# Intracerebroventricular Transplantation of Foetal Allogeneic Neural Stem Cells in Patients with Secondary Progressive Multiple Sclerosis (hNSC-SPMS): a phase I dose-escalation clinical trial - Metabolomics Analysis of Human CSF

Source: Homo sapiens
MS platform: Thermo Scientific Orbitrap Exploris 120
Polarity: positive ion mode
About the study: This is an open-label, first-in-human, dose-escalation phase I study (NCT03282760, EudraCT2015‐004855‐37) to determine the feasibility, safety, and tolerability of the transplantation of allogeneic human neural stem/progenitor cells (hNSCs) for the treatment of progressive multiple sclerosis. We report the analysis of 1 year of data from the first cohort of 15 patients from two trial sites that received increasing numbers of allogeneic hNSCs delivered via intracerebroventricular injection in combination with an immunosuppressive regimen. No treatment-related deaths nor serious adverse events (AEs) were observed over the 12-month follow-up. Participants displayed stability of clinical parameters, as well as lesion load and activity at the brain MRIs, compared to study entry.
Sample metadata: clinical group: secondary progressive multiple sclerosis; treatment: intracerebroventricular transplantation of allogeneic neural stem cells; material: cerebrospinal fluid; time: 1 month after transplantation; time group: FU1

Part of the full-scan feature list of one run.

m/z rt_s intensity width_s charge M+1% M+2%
173.0784 55 9.7e4 1 - - -
262.9977 55 8.9e4 2 - - -
291.9512 55 8.8e4 2 - - -
240.9872 55 8.6e4 1 - - -
174.0341 55 7.6e4 3 - - -
225.0604 55 7.4e4 65 - - -
133.0496 55 7.2e4 10 - - -
113.0599 55 6.4e4 10 - - -
115.0755 55 5.6e4 2 - - -
202.0291 55 5.6e4 3 - - -
87.0441 55 5.0e4 4 - - -
256.2352 55 4.9e4 61 - - -
130.9046 55 4.9e4 58 - - -
88.0232 55 4.8e4 7 - - -
202.9875 55 4.8e4 3 - - -
85.0285 55 4.4e4 2 - - -
596.1379 55 4.1e4 59 - - -
156.0655 55 4.0e4 29 - - -
183.9884 55 4.0e4 12 - - -
121.0649 55 3.8e5 58 - - -
74.0600 55 3.6e5 2 - - -
136.0758 55 3.2e5 1 - - -
116.0708 55 1.8e5 6 - - -
147.0441 55 1.7e5 1 - - -
268.1040 55 1.3e5 1 - - -
123.0442 55 1.1e5 1 - - -
108.5177 55 1.1e5 24 - - -
135.0029 55 1.0e5 1 - - -
133.5148 55 9.4e4 2 - - -
341.2687 55 8.2e4 59 - - -
96.0445 55 7.8e4 2 - - -
303.2530 55 7.5e4 61 - - -
259.0925 55 7.0e4 1 - - -
260.9723 55 7.0e4 2 - - -
161.9696 55 5.7e4 55 - - -
76.0393 55 5.6e4 4 - - -
101.0109 55 5.2e4 8 - - -
451.0074 55 5.1e4 2 - - -
261.0581 56 2.9e5 4 - - -
184.0580 56 1.6e5 1 - - -
171.1128 56 1.5e5 2 - - -
162.0761 56 1.5e5 2 - - -
114.0551 56 1.5e5 7 - - -
203.0526 56 1.3e5 3 - - -
132.0656 56 1.1e5 2 - - -
353.2663 56 8.2e4 15 - - -
229.9747 56 6.1e4 1 - - -
120.0657 56 4.3e4 2 - - -
373.0981 56 2.7e5 67 - - -
154.0475 56 9.4e4 1 - - -
595.1375 56 6.3e4 60 - - -
86.0602 56 5.5e4 7 - - -
447.1001 56 4.0e4 53 - - -
169.0971 56 1.2e5 3 - - -
140.0685 56 6.4e4 4 - - -
110.5218 56 4.8e4 3 - - -
99.0105 56 3.8e4 2 - - -
205.0641 56 7.2e5 2 1 7 -
181.0529 56 2.7e5 2 - - -
99.0138 56 2.3e5 1 - - -
229.0319 56 7.6e4 3 - - -
327.0800 57 5.6e5 4 1 11 -
191.0550 57 5.6e4 4 - - -
200.5255 57 4.2e4 5 - - -
213.0370 57 3.9e4 4 - - -
148.0605 57 1.7e5 5 - - -
90.0084 57 1.1e5 2 - - -
84.0557 57 3.8e4 4 - - -
110.5218 57 7.1e4 1 - - -
186.1124 57 5.0e4 8 - - -
466.1272 57 4.6e4 39 - - -
349.0619 57 3.9e4 4 - - -
448.2907 57 2.4e5 26 - - -
508.1887 58 4.3e4 10 - - -
90.0083 58 1.0e5 2 - - -
110.5219 59 7.4e4 4 - - -
449.2942 59 4.7e4 22 - - -
99.0139 59 2.9e5 4 - - -
90.0085 59 1.3e5 2 - - -
149.9560 60 4.1e5 2 - - -
292.3757 60 3.7e5 1 - - -
303.8837 60 3.3e5 2 - - -
190.9875 60 3.2e5 3 - - -
120.0809 60 3.0e5 3 - - -
255.3755 60 2.6e5 1 - - -
266.8835 60 2.5e5 2 - - -
184.9855 60 2.3e5 59 - - -
275.8888 60 2.0e5 2 - - -
252.8861 60 8.4e4 1 - - -
283.3704 60 8.1e4 2 - - -
264.3808 60 8.1e4 1 - - -
177.9671 60 6.4e4 5 - - -
270.9099 60 5.8e4 2 - - -
246.3702 60 5.1e4 1 - - -
292.8764 60 5.1e4 1 - - -
254.3779 60 5.1e4 2 - - -
155.0028 60 4.7e4 5 - - -
265.8858 60 4.6e4 2 - - -
293.8551 60 4.3e4 2 - - -
186.0086 60 3.8e4 7 - - -
114.9717 60 2.6e5 4 - - -
126.9717 60 2.1e5 6 - - -
137.9875 60 1.8e5 4 - - -
142.9665 60 1.7e5 2 - - -
128.9509 60 1.7e5 3 - - -
170.9816 60 1.7e5 3 - - -
186.9926 60 1.6e5 3 - - -
214.0035 60 1.3e5 3 - - -
186.9809 60 9.8e4 59 - - -
169.9773 60 8.8e4 4 - - -
259.4019 60 8.4e4 2 - - -
261.8913 60 7.3e4 2 - - -
173.9775 60 6.8e4 5 - - -
291.3781 60 6.4e4 2 - - -
174.9567 60 6.0e4 17 - - -
143.9590 60 5.2e4 54 - - -
162.9927 60 5.2e4 6 - - -
224.0670 60 4.6e4 63 - - -
148.9583 60 4.6e4 3 - - -
146.9613 60 4.3e4 5 - - -
182.9617 60 4.1e4 55 - - -
282.9104 60 3.9e4 2 - - -
96.9610 61 5.0e4 4 - - -
299.0618 61 9.0e4 57 - - -
447.1166 62 1.2e5 68 - - -
466.8174 62 4.4e4 35 - - -
223.0636 62 6.6e5 68 - - -
343.2116 62 3.0e5 68 - - -
73.0648 62 3.9e4 9 - - -
465.1271 62 1.6e5 60 - - -
537.1498 62 6.5e4 65 - - -
251.2005 62 4.2e4 23 - - -
361.2222 63 3.1e5 68 - - -
120.5258 63 3.8e4 33 - - -
99.0138 63 2.9e5 3 - - -
203.9716 63 4.5e4 7 - - -
221.9821 64 4.4e4 6 - - -
101.0118 64 5.3e4 14 - - -
355.2844 64 4.3e4 65 - - -
244.9981 64 7.7e4 8 - - -
129.0660 64 1.2e5 9 - - -
110.5219 64 9.1e4 3 - - -
243.1591 64 4.4e4 18 - - -
100.0114 65 6.1e5 60 - - -
78.9990 65 4.9e4 43 - - -
91.5048 65 1.5e5 61 - - -
218.1387 65 9.0e4 5 - - -
153.0659 65 1.6e5 6 - - -
168.0633 65 5.2e4 7 - - -
271.0925 65 4.1e4 6 - - -
480.1573 66 7.0e4 57 - - -
91.0060 66 1.7e5 49 - - -
133.9747 67 4.1e4 29 - - -
110.5219 67 1.1e5 2 - - -
333.2910 67 3.8e4 42 - - -
209.9641 67 1.1e5 7 - - -
250.9907 67 7.0e4 8 - - -
230.9848 67 6.6e4 6 - - -
194.0424 67 5.8e4 8 - - -
556.1727 67 4.5e4 62 - - -
217.9566 68 2.3e5 7 - - -
204.0267 68 1.2e5 7 - - -
207.9722 68 6.4e4 7 - - -
110.5219 68 9.4e4 2 - - -
299.0792 68 5.2e4 50 - - -
250.0506 68 4.6e4 5 - - -
189.9617 68 1.0e5 8 - - -
176.0318 68 5.3e4 6 - - -
122.0966 68 4.0e4 6 - - -
204.9852 69 1.1e5 7 - - -
555.1763 69 6.6e4 62 - - -
233.9798 69 6.1e4 7 - - -
183.9883 69 3.9e4 2 - - -
283.1904 69 5.2e4 58 - - -
373.1045 69 3.9e4 62 - - -
167.0554 69 1.9e5 53 - - -
91.0276 70 6.3e4 18 - - -
73.5318 70 1.2e5 22 - - -
110.5219 70 1.0e5 2 - - -
112.5198 70 4.6e4 4 - - -
116.0528 70 2.2e5 9 - - -
167.0128 70 3.8e4 52 - - -
100.0141 71 1.4e5 57 - - -
119.5280 71 9.4e4 17 - - -
183.9883 71 4.1e4 2 - - -
110.5218 72 9.2e4 1 - - -
110.5417 73 4.9e4 19 - - -
284.2665 73 5.0e4 56 - - -
467.8014 73 5.4e4 42 - - -
90.5071 73 3.9e5 66 - - -
110.5219 73 9.8e4 5 - - -
112.5196 75 4.3e4 3 - - -
99.0139 76 3.0e5 14 - - -
257.2111 76 4.5e4 66 - - -
116.9621 76 4.5e4 44 - - -
702.2140 76 4.6e4 58 - - -
90.0085 77 1.5e5 19 - - -
100.5129 77 4.2e4 45 - - -
464.1304 77 2.4e5 62 - - -
112.5197 77 4.2e4 3 - - -
